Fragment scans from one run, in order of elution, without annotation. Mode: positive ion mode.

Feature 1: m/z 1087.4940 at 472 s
{"mz": [70.065,249.123,277.118,295.129,362.207,390.202,404.183,408.212,501.235,652.298,680.292,684.322,793.375,1087.496],
 "i": [169,1000,778,555,347,261,85,63,247,62,74,53,396,547]}

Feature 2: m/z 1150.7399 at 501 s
{"mz": [70.065,86.096,136.076,213.159],
 "i": [64,749,1000,283]}

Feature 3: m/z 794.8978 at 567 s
{"mz": [86.096,131.117,152.070,249.123,277.118,362.207,390.202,404.181,407.229,501.234,680.293,779.398,786.383,793.375],
 "i": [600,135,64,732,1000,205,447,122,304,83,72,75,222,186]}

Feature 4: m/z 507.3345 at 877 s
{"mz": [86.097,104.107,125.000,184.073],
 "i": [117,1000,118,395]}

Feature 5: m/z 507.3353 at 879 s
{"mz": [86.097,104.107,125.000,184.073],
 "i": [121,1000,121,386]}

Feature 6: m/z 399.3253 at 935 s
{"mz": [118.087,136.062,381.314],
 "i": [117,1000,56]}

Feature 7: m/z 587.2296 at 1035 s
{"mz": [455.223,483.218,500.220,511.211,527.207,543.238,587.227],
 "i": [76,159,44,139,71,58,1000]}

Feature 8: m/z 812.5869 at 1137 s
{"mz": [104.107,184.073,809.583,812.582],
 "i": [111,1000,47,301]}

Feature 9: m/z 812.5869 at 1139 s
{"mz": [104.107,184.073,809.585,812.584],
 "i": [141,1000,55,290]}

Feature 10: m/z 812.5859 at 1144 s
{"mz": [86.097,104.107,184.073,809.586,812.583],
 "i": [47,127,1000,74,226]}

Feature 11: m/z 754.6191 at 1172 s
{"mz": [104.107,132.102,184.073,754.617],
 "i": [221,81,1000,245]}

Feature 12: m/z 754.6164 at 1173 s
{"mz": [104.107,132.102,184.073,754.617],
 "i": [183,62,1000,215]}

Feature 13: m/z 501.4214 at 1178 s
{"mz": [79.054,105.070,170.191,361.273,501.419],
 "i": [22,215,99,122,1000]}

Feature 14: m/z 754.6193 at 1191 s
{"mz": [86.097,104.107,184.073,754.616],
 "i": [49,107,1000,120]}

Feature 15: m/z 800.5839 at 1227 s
{"mz": [104.107,184.073,800.582],
 "i": [116,1000,176]}

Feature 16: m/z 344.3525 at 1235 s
{"mz": [135.092,233.202,235.217,249.233],
 "i": [326,150,1000,994]}

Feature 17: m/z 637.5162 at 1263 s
{"mz": [85.029,101.071,118.086],
 "i": [145,1000,54]}

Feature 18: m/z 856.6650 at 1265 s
{"mz": [104.107,132.102,178.107,854.633,856.662],
 "i": [780,275,52,478,1000]}

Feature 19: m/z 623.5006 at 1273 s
{"mz": [85.029,101.071],
 "i": [163,1000]}

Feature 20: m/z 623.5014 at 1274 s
{"mz": [85.029,101.071],
 "i": [144,1000]}

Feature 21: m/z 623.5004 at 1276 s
{"mz": [85.029,101.071],
 "i": [238,1000]}

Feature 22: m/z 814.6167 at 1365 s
{"mz": [104.107,132.102,184.073,814.615],
 "i": [198,62,1000,602]}

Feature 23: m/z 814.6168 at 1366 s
{"mz": [104.107,132.103,184.073,620.427,814.617],
 "i": [226,71,1000,48,598]}

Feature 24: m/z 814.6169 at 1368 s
{"mz": [104.107,132.102,184.073,620.426,814.614],
 "i": [285,83,1000,47,602]}

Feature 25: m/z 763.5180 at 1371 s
{"mz": [86.096,101.071,184.073],
 "i": [44,153,1000]}

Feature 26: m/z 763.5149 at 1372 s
{"mz": [86.097,101.071,125.000,184.073],
 "i": [41,217,41,1000]}

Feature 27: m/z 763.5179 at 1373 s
{"mz": [86.097,101.071,184.073],
 "i": [44,298,1000]}

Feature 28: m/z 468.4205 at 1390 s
{"mz": [83.085,97.102,109.101,468.419],
 "i": [123,160,26,1000]}

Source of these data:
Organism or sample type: Orbicella faveolata
Instrument: impact II
Preparation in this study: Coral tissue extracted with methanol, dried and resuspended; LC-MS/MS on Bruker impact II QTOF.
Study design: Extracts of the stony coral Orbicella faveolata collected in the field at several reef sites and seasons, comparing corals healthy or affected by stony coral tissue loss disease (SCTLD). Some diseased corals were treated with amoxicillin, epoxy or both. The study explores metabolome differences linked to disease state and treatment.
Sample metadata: time: Summer; material: coral tissue extract; health: healthy (SCTLD absent); setting: Sand
Study: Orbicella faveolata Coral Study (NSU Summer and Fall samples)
